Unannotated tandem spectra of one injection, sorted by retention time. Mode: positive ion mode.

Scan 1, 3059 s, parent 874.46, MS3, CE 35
W (≤ 10 %): 352.1162,409.1948,469.2252,496.6136,521.4669,534.2991,597.5010,656.6043,663.4111,680.3848,708.3317,810.3886,838.6166
M (10–50 %): 353.1301,452.3831,466.2882,503.3561,533.1802,539.4708,551.2361,579.2411,646.5629,697.4598,856.5146
S (> 50 %): 707.3632,725.5117

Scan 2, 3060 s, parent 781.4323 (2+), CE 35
W (≤ 10 %): 274.1869,423.2184,478.3429,533.4201,577.3343,613.9210,633.7890,664.3167,675.5958,684.1983,698.5672,943.5424,1208.7517,1334.7708
M (10–50 %): 551.2503,692.9706,697.9253,763.7952,898.6043,1011.6902,1084.5488,1226.7446
S (> 50 %): 688.4604,707.0056,874.4727,1139.7295

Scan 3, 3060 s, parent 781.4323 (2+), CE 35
W (≤ 10 %): 336.1680,423.1436,478.2924,633.9189,650.5153,664.3913,684.4403,763.8497,899.6435,943.4824,1084.4967,1085.5488,1227.7583
M (10–50 %): 551.3207,689.4564,693.2101,697.9791,698.5809,875.4802,898.5451,1011.6360,1012.6552,1139.7078,1140.8254,1226.7018
S (> 50 %): 688.4819,707.1605,874.4560

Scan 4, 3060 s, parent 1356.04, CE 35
W (≤ 10 %): 846.6426,1256.4736,1337.2885,1338.8689
M (10–50 %): 781.7172,793.2963,908.6013,979.9529,1032.5326,1035.7452,1058.7457,1097.0131,1191.8723,1192.7286,1239.1785,1268.2891,1278.6110,1296.8799,1306.9773,1309.8547,1312.8680,1313.4948,1321.7411,1331.3508
S (> 50 %): 988.6533,1057.5283,1300.4808,1339.9874

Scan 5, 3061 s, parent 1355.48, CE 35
W (≤ 10 %): 1154.6411,1322.8750,1330.3245
M (10–50 %): 964.7368,1057.3457,1094.6829,1099.6860,1105.7109,1106.4165,1151.8328,1152.8986,1156.4572,1204.7937,1235.1262,1237.8523,1240.5978,1247.1982,1273.4214,1274.7505,1294.1053,1298.1810,1299.4788,1309.6868,1312.9006,1320.9347,1336.9572
S (> 50 %): 1326.0186,1339.4397

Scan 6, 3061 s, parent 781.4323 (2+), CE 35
W (≤ 10 %): 274.0783,614.1383,692.9813,693.6018,763.7635,772.5781,899.6365,1141.6632
M (10–50 %): 478.3464,551.2847,664.2464,689.4847,699.1147,875.4473,876.5031,898.5156,1011.6054,1012.6237,1084.5809,1140.7002,1226.7358,1227.7109
S (> 50 %): 688.4354,698.2164,706.9887,707.6133,874.4576,1139.6941

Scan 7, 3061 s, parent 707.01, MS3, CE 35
W (≤ 10 %): 520.3887,534.6064,545.4299,568.5370,572.4412,577.4266,614.0882,628.8423,633.9515,636.6943,642.1678
M (10–50 %): 536.5356,586.4673,593.8029,602.0139,627.8163,636.0513,638.4022,641.4555,642.9511,662.3748,676.0683,684.2499,688.8857,689.7106,697.8911
S (> 50 %): 650.4700,692.9321

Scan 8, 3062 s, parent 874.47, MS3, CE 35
W (≤ 10 %): 300.1027,324.3675,340.9562,353.3561,385.4033,430.3713,448.7643,470.3458,504.1262,551.1130,595.3195,679.5174,695.6528,708.2922,838.3666
M (10–50 %): 434.1699,452.3685,521.3018,539.4940,579.2636,597.2890,664.2355,680.5377,856.3490,857.5676
S (> 50 %): 466.1762,707.3890,725.3052

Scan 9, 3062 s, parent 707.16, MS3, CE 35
W (≤ 10 %): 211.2162,251.1350,466.0257,506.3773,530.1052,593.1702,594.5891,614.4716,624.5762,628.5311,632.9363,633.9393,634.7954,636.9256,685.8284
M (10–50 %): 586.5507,587.9335,602.1291,636.2621,641.8289,642.8812,643.5083,684.6051,689.3587,693.6784,698.2369
S (> 50 %): 650.6209,693.0646

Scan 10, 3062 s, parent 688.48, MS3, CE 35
W (≤ 10 %): 251.0745,346.5807,347.2755,410.4777,438.2591,443.2151,450.3290,460.6547,545.9843,546.6748,557.9809,643.6221
M (10–50 %): 365.3114,461.4747,575.3812,653.3945,660.4868,670.5825
S (> 50 %): 478.3952,671.4538

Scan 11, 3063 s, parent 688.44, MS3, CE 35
W (≤ 10 %): 348.3592,392.3975,450.3023,460.6514,477.8174,574.5530,643.3866
M (10–50 %): 251.2702,347.3126,365.3579,461.4346,546.5196,575.5372,653.5652,660.5460,670.3958
S (> 50 %): 478.4238,671.4344

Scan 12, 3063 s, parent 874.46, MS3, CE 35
W (≤ 10 %): 434.2384,487.0707,497.4150,528.2989,533.3020,556.4491,597.4357,679.5269,743.6400,759.4499,838.2755
M (10–50 %): 324.1757,353.0282,452.2928,521.5762,539.3499,551.1384,579.3015,595.2806,663.8016,664.4230,690.3047,697.4944,708.3992,856.5502
S (> 50 %): 466.1560,707.4532,725.5162

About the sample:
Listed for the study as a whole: food metagenome, blank sample
Instrument: LTQ-FT (Thermo Fisher Scientific)
Sample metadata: organism: food metagenome; food: Yogurt
Title: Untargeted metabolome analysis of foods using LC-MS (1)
